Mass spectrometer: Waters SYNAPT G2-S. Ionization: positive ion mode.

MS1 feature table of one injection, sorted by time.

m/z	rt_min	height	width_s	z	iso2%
194.118	2.47	1.7e3	29	-	-
297.131	2.47	1.7e3	66	-	-
371.131	2.53	2.7e3	29	-	-
249.111	2.53	2.6e3	42	-	-
355.098	2.53	2.5e3	33	-	-
463.119	2.53	1.9e3	17	-	-
255.103	2.53	1.9e3	33	-	-
291.120	2.53	1.6e3	20	-	-
177.091	2.53	1.6e3	42	-	-
279.083	2.53	1.5e3	24	-	-
236.091	2.53	1.3e3	20	-	-
151.112	2.53	1.3e3	41	-	-
465.172	2.53	1.2e3	29	-	-
273.113	2.53	1.1e3	37	-	-
433.111	2.53	9.8e2	34	-	-
238.106	2.53	9.2e2	29	-	-
141.070	2.53	8.3e2	54	-	-
277.106	2.61	2.5e3	20	-	-
247.094	2.61	2.4e3	16	-	-
172.976	2.61	2.3e3	25	-	-
215.104	2.61	2.1e3	25	-	-
303.087	2.61	2.1e3	37	-	-
290.139	2.61	1.9e3	25	-	-
253.142	2.61	1.8e3	25	-	-
259.095	2.61	1.7e3	13	-	-
346.130	2.61	1.5e3	29	-	-
195.101	2.61	1.3e3	46	-	-
453.173	2.61	1.3e3	29	-	-
219.174	2.61	9.6e2	41	-	-
365.121	2.67	2.6e3	29	-	-
201.164	2.67	1.6e3	58	-	-
207.139	2.67	1.5e3	54	-	-
175.075	2.67	9.0e2	34	-	-
447.125	2.67	7.0e2	57	-	-
194.081	2.76	2.6e3	32	-	-
159.117	2.76	1.9e3	79	-	-
163.112	2.76	1.2e3	66	-	-
245.118	2.76	1.1e3	37	-	-
217.124	2.76	9.1e2	42	-	-
171.149	2.76	7.8e2	37	-	-
274.106	2.89	2.1e3	24	-	-
279.158	2.89	6.4e2	109	-	-
111.081	2.95	2.6e3	20	-	-
407.094	2.95	2.5e3	20	-	-
368.113	2.95	1.0e3	45	-	-
337.163	2.95	1.0e3	89	-	-
357.188	2.95	6.5e2	37	-	-
261.073	3.01	1.8e3	32	-	-
405.116	3.01	1.6e3	40	-	-
323.147	3.01	1.5e3	49	-	-
217.122	3.01	1.3e3	74	-	-
414.270	3.01	1.1e3	45	-	-
178.087	3.01	9.8e2	17	-	-
275.093	3.01	7.7e2	25	-	-
209.116	3.09	2.6e3	49	-	-
123.081	3.09	1.8e3	45	-	-
301.074	3.09	1.1e3	81	-	-
326.138	3.09	1.0e3	49	-	-
269.150	3.15	2.2e3	29	-	-
295.189	3.15	2.0e3	37	-	-
411.163	3.15	1.5e3	29	-	-
374.253	3.15	1.3e3	36	-	-
217.085	3.15	1.1e3	36	-	-
475.120	3.15	1.0e3	20	-	-
297.168	3.15	9.9e2	28	-	-
219.065	3.15	7.9e2	49	-	-
202.048	3.15	6.1e2	37	-	-
209.940	3.15	5.4e2	57	-	-
207.112	3.15	4.5e2	24	-	-
295.152	3.23	2.7e3	91	-	-
201.127	3.23	1.6e3	25	-	-
219.138	3.23	9.4e2	57	-	-
413.141	3.23	8.8e2	25	-	-
454.210	3.29	2.5e3	17	-	-
146.061	3.29	2.4e3	20	-	-
279.120	3.29	1.8e3	28	-	-
245.078	3.29	1.6e3	32	-	-
293.101	3.29	1.6e3	17	-	-
351.105	3.29	1.4e3	37	-	-
201.956	3.29	1.3e3	199	-	-
273.168	3.29	1.2e3	15	-	-
231.100	3.29	1.2e3	37	-	-
313.106	3.29	9.6e2	25	-	-
165.055	3.29	9.6e2	28	-	-
391.139	3.29	8.4e2	36	-	-
275.127	3.29	7.4e2	37	-	-
173.096	3.29	6.6e2	37	-	-
307.151	3.29	6.2e2	37	-	-
221.155	3.29	6.1e2	45	-	-
409.183	3.37	2.7e3	17	-	-
277.105	3.37	2.3e3	24	-	-
233.154	3.37	1.4e3	28	-	-
247.097	3.37	1.2e3	44	-	-
293.172	3.37	1.2e3	42	-	-
433.110	3.37	7.8e2	33	-	-
195.137	3.37	7.2e2	28	-	-
253.180	3.43	2.7e3	32	-	-
203.071	3.43	2.2e3	17	-	-
371.167	3.43	1.5e3	25	-	-
288.125	3.43	1.4e3	20	-	-
181.071	3.43	7.4e2	93	-	-
309.181	3.43	4.7e2	37	-	-
407.095	3.49	2.6e3	28	-	-
447.197	3.49	2.3e3	12	-	-
330.137	3.49	1.8e3	20	-	-
257.081	3.49	7.3e2	28	-	-
225.044	3.57	1.9e3	20	-	-
401.141	3.57	1.5e3	32	-	-
151.112	3.57	7.0e2	17	-	-
110.976	3.57	4.5e2	21	-	-
175.075	3.57	3.8e2	32	-	-
447.128	3.57	3.5e2	37	-	-
191.144	3.62	2.6e3	32	-	-
259.098	3.62	1.2e3	32	-	-
431.189	3.62	8.8e2	40	-	-
210.119	3.62	6.3e2	37	-	-
141.019	3.62	4.2e2	25	-	-
173.079	3.70	2.6e3	17	-	-
477.136	3.70	2.5e3	28	-	-
146.061	3.70	2.5e3	17	-	-
255.121	3.70	2.4e3	17	-	-
231.102	3.70	1.9e3	40	-	-
189.091	3.70	1.7e3	45	-	-
203.108	3.70	1.6e3	21	-	-
183.101	3.70	1.4e3	24	-	-
221.117	3.70	1.1e3	74	-	-
355.136	3.70	1.1e3	53	-	-
267.158	3.70	1.0e3	41	-	-
505.126	3.70	9.9e2	25	-	-
271.096	3.70	7.4e2	32	-	-
473.197	3.76	2.7e3	32	-	-
223.096	3.76	2.5e3	12	-	-
137.060	3.76	2.5e3	25	-	-
305.099	3.76	2.4e3	17	-	-
147.044	3.76	7.3e2	24	-	-
152.987	3.76	4.5e2	32	-	-
421.109	3.84	2.4e3	28	-	-
199.181	3.84	1.4e3	24	-	-
377.084	3.84	1.2e3	20	-	-
443.152	3.84	1.2e3	40	-	-
138.990	3.84	4.4e2	48	-	-
173.134	3.90	1.6e3	17	-	-
281.100	3.90	8.8e2	45	-	-
109.065	3.90	6.4e2	70	-	-
117.960	3.90	5.9e2	52	-	-
411.127	3.90	4.4e2	15	-	-
214.987	3.90	4.2e2	24	-	-
411.198	3.96	1.3e3	15	-	-
144.993	3.96	3.7e2	33	-	-
351.142	4.04	1.6e3	37	-	-
179.064	4.04	1.1e3	28	-	-
361.201	4.04	8.2e2	12	-	-
309.080	4.04	5.0e2	109	-	-
261.112	4.10	2.2e3	28	-	-
182.057	4.10	1.8e3	21	-	-
151.075	4.10	1.5e3	20	-	-
331.115	4.10	1.1e3	17	-	-
247.094	4.10	1.1e3	45	-	-
435.198	4.10	1.1e3	21	-	-
287.203	4.18	2.7e3	28	-	-
397.146	4.18	2.3e3	24	-	-
294.171	4.18	1.6e3	35	-	-
233.117	4.18	1.5e3	57	-	-
219.061	4.18	9.4e2	28	-	-
469.167	4.18	3.4e2	20	-	-
413.140	4.23	2.4e3	17	-	-
505.239	4.23	2.4e3	24	-	-
237.110	4.23	1.3e3	40	-	-
151.112	4.23	7.4e2	45	-	-
269.910	4.23	5.4e2	28	-	-
221.155	4.23	5.0e2	57	-	-
185.133	4.23	5.0e2	32	-	-
123.081	4.31	2.7e3	25	-	-
219.138	4.31	2.6e3	15	-	-
199.022	4.31	2.6e3	15	-	-
141.018	4.31	2.6e3	32	-	-
209.116	4.31	2.2e3	15	-	-
326.080	4.31	2.0e3	20	-	-
201.128	4.31	2.0e3	24	-	-
171.080	4.31	1.9e3	20	-	-
269.123	4.31	1.9e3	45	-	-
143.086	4.31	1.7e3	20	-	-
159.117	4.31	1.6e3	20	-	-
128.063	4.31	1.5e3	20	-	-
131.086	4.31	1.3e3	37	-	-
183.117	4.31	1.1e3	33	-	-
235.095	4.31	1.1e3	35	-	-
189.128	4.31	1.0e3	28	-	-
187.112	4.31	1.0e3	25	-	-
157.102	4.31	9.8e2	28	-	-
211.112	4.31	9.7e2	28	-	-
203.142	4.31	7.2e2	32	-	-
173.096	4.31	7.0e2	17	-	-
321.167	4.31	6.7e2	41	-	-
169.102	4.31	6.6e2	32	-	-
141.070	4.31	6.3e2	40	-	-
237.148	4.31	6.0e2	68	-	-
215.106	4.31	5.6e2	41	-	-
123.043	4.31	5.6e2	53	-	-
171.117	4.31	5.2e2	48	-	-
195.138	4.37	2.6e3	28	-	-
221.079	4.37	1.6e3	20	-	-
461.108	4.37	1.6e3	12	-	-
455.185	4.37	1.5e3	28	-	-
177.128	4.37	1.5e3	25	-	-
285.077	4.37	5.0e2	33	-	-
333.131	4.43	2.5e3	24	-	-
233.153	4.43	1.4e3	25	-	-
203.070	4.43	1.2e3	33	-	-
387.163	4.43	9.4e2	57	-	-
275.092	4.43	7.3e2	37	-	-
382.070	4.51	2.3e3	33	-	-
460.108	4.51	2.2e3	13	-	-
140.069	4.51	2.1e3	202	-	-
284.070	4.51	2.0e3	33	-	-
205.123	4.51	2.0e3	33	-	-
356.242	4.51	1.8e3	17	-	-
223.132	4.51	1.7e3	33	-	-
175.112	4.51	1.5e3	17	-	-
301.162	4.51	1.4e3	20	-	-
211.133	4.51	1.4e3	13	-	-
266.061	4.51	1.2e3	37	-	-
139.956	4.51	1.0e3	28	-	-
297.077	4.51	9.6e2	24	-	-
181.122	4.51	9.6e2	37	-	-
407.107	4.51	9.4e2	33	-	-
459.118	4.51	9.3e2	28	-	-
251.096	4.51	7.0e2	37	-	-
110.976	4.51	4.7e2	28	-	-
425.144	4.51	3.9e2	28	-	-
407.168	4.57	2.4e3	17	-	-
191.143	4.57	1.3e3	41	-	-
221.117	4.57	9.4e2	12	-	-
415.145	4.57	6.3e2	20	-	-
473.198	4.57	5.2e2	17	-	-
307.152	4.57	4.7e2	40	-	-
214.987	4.57	4.3e2	25	-	-
152.987	4.57	4.3e2	65	-	-
261.129	4.57	2.9e2	33	-	-
291.121	4.65	2.2e3	23	-	-
147.081	4.65	9.5e2	28	-	-
297.167	4.65	6.8e2	45	-	-
191.941	4.71	1.8e3	113	-	-
453.209	4.71	1.7e3	40	-	-
411.198	4.71	1.5e3	20	-	-
192.949	4.71	1.4e3	80	-	-
273.110	4.71	1.1e3	23	-	-
373.146	4.71	1.1e3	20	-	-
142.967	4.71	1.1e3	187	-	-
486.233	4.71	8.9e2	25	-	-
131.951	4.71	8.0e2	178	-	-
247.894	4.71	5.7e2	40	-	-
227.885	4.71	5.0e2	73	-	-
117.960	4.71	4.7e2	90	-	-
113.940	4.79	7.0e2	68	-	-
307.115	4.84	2.4e3	25	-	-
457.204	4.84	1.7e3	25	-	-
293.136	4.84	1.6e3	33	-	-
250.900	4.84	1.3e3	68	-	-
125.987	4.84	1.2e3	280	-	-
471.182	4.84	8.2e2	20	-	-
281.174	4.84	5.4e2	40	-	-
149.907	4.84	5.4e2	90	-	-
223.062	4.84	3.4e2	23	-	-
465.173	4.84	3.2e2	41	-	-
165.091	4.90	2.4e3	28	-	-
125.096	4.90	1.8e3	20	-	-
318.227	4.90	1.8e3	28	-	-
309.186	4.90	1.6e3	20	-	-
112.956	4.90	1.5e3	195	-	-
309.937	4.90	8.1e2	158	-	-
288.921	4.90	3.6e2	20	-	-
282.223	4.90	3.1e2	49	-	-
209.117	4.98	2.5e3	13	-	-
245.895	4.98	2.0e3	76	-	-
480.109	4.98	1.7e3	12	-	-
289.103	4.98	1.6e3	16	-	-
151.923	4.98	1.5e3	80	-	-
159.957	4.98	6.5e2	161	-	-
196.912	4.98	5.5e2	81	-	-
213.923	4.98	4.5e2	48	-	-
191.932	4.98	4.4e2	36	-	-
341.034	4.98	4.0e2	16	-	-
199.180	4.98	3.9e2	56	-	-
283.086	5.04	2.0e3	23	-	-
298.050	5.04	1.9e3	16	-	-
177.055	5.04	1.7e3	23	-	-
153.019	5.04	1.4e3	25	-	-
431.186	5.04	1.4e3	23	-	-
181.086	5.04	1.2e3	23	-	-
271.206	5.04	9.9e2	16	-	-
305.100	5.04	7.6e2	28	-	-
316.210	5.04	6.6e2	25	-	-
270.908	5.04	4.2e2	93	-	-
131.050	5.04	3.1e2	40	-	-
126.972	5.12	1.6e3	190	-	-
158.962	5.12	1.3e3	150	-	-
223.907	5.12	5.5e2	64	-	-
165.054	5.12	5.0e2	25	-	-
208.944	5.18	2.4e3	73	-	-
235.169	5.18	1.9e3	16	-	-
218.928	5.18	1.5e3	157	-	-
117.935	5.18	1.2e3	88	-	-
144.992	5.18	7.3e2	78	-	-
201.888	5.18	3.5e2	40	-	-
407.130	5.25	2.6e3	20	1	-
133.065	5.25	2.1e3	23	-	-
236.939	5.25	1.5e3	73	-	-
136.932	5.25	1.1e3	158	-	-
114.971	5.25	8.6e2	195	-	-
286.921	5.25	8.3e2	72	-	-
290.857	5.25	6.2e2	80	-	-
179.917	5.25	5.0e2	45	-	-
289.108	5.25	4.9e2	28	-	-
307.861	5.25	2.9e2	48	-	-
167.917	5.31	1.5e3	85	-	-
130.967	5.31	1.4e3	92	-	-
141.959	5.31	9.5e2	57	-	-
209.928	5.31	9.2e2	60	-	-
209.940	5.31	8.1e2	81	-	-
175.076	5.37	2.5e3	20	-	-
203.107	5.37	1.9e3	16	-	-
474.236	5.37	1.4e3	57	-	-
239.059	5.37	1.1e3	45	-	-
345.178	5.37	9.9e2	20	-	-
295.167	5.37	9.0e2	20	-	-
253.086	5.37	8.8e2	25	-	-
269.910	5.37	7.5e2	56	-	-
191.070	5.37	5.1e2	23	-	-
124.956	5.37	4.9e2	141	-	-
101.940	5.37	3.8e2	105	-	-
196.096	5.37	3.8e2	32	-	-
181.933	5.45	1.1e3	72	-	-
107.050	5.45	7.7e2	23	-	-
187.127	5.45	3.7e2	73	-	-
331.208	5.45	3.3e2	20	-	-
401.177	5.51	2.4e3	25	-	-
306.189	5.51	7.7e2	28	-	-
410.148	5.51	5.2e2	36	-	-
247.096	5.59	2.3e3	16	-	-
409.182	5.59	1.6e3	45	-	-
407.165	5.59	1.3e3	57	-	-
245.077	5.59	1.1e3	32	-	-
111.969	5.59	4.5e2	78	-	-
138.990	5.59	4.3e2	68	-	-
425.141	5.64	2.7e3	40	-	-
193.131	5.64	4.6e2	28	-	-
431.130	5.64	3.9e2	40	-	-
135.993	5.64	3.9e2	72	-	-
486.232	5.72	1.9e3	15	-	-
447.125	5.72	5.8e2	28	-	-
391.135	5.78	1.3e3	29	-	-
130.050	5.78	1.1e3	20	-	-
231.101	5.84	1.2e3	49	-	-
179.070	5.84	9.2e2	32	-	-
324.181	5.92	2.4e3	20	-	-
467.188	5.92	2.1e3	66	-	-
239.180	5.92	1.8e3	20	-	-
530.248	5.92	1.7e3	17	-	-
449.141	5.92	1.4e3	17	-	-
435.162	5.98	2.6e3	51	-	-
217.122	5.98	2.0e3	61	-	-
219.138	5.98	1.8e3	33	-	-
161.059	5.98	1.8e3	37	-	-
205.122	5.98	1.7e3	17	-	-
163.112	5.98	1.7e3	71	-	-
173.096	5.98	1.2e3	46	-	-
149.060	5.98	1.2e3	17	-	-
193.087	5.98	7.3e2	20	-	-
367.208	6.06	1.7e3	17	-	-
221.080	6.06	1.4e3	37	-	-
150.100	6.06	1.0e3	21	-	-
209.116	6.06	9.9e2	61	-	-
478.264	6.12	2.7e3	29	-	-
121.065	6.12	2.2e3	21	-	-
128.062	6.12	2.1e3	51	-	-
143.086	6.12	1.4e3	54	-	-
309.168	6.12	1.4e3	90	-	-
165.071	6.12	1.2e3	42	-	-
236.168	6.12	1.2e3	29	-	-
179.106	6.21	2.5e3	29	-	-
221.154	6.21	2.2e3	63	-	-
233.154	6.21	1.9e3	34	-	-
363.178	6.21	1.9e3	46	-	-
472.156	6.21	1.7e3	29	-	-
560.307	6.21	1.5e3	29	-	-
301.181	6.21	1.4e3	49	-	-
233.116	6.21	1.4e3	58	-	-
375.256	6.21	1.3e3	37	-	-
414.268	6.21	1.1e3	102	-	-
141.019	6.21	9.2e2	66	-	-
379.174	6.21	9.0e2	37	-	-
227.144	6.21	8.6e2	37	-	-
223.132	6.21	8.2e2	58	-	-
251.180	6.26	2.7e3	33	-	-
177.128	6.26	2.4e3	49	-	-
261.148	6.26	1.9e3	37	-	-
297.182	6.26	1.8e3	37	-	-
203.143	6.26	1.4e3	87	-	-
499.216	6.26	1.3e3	42	-	-
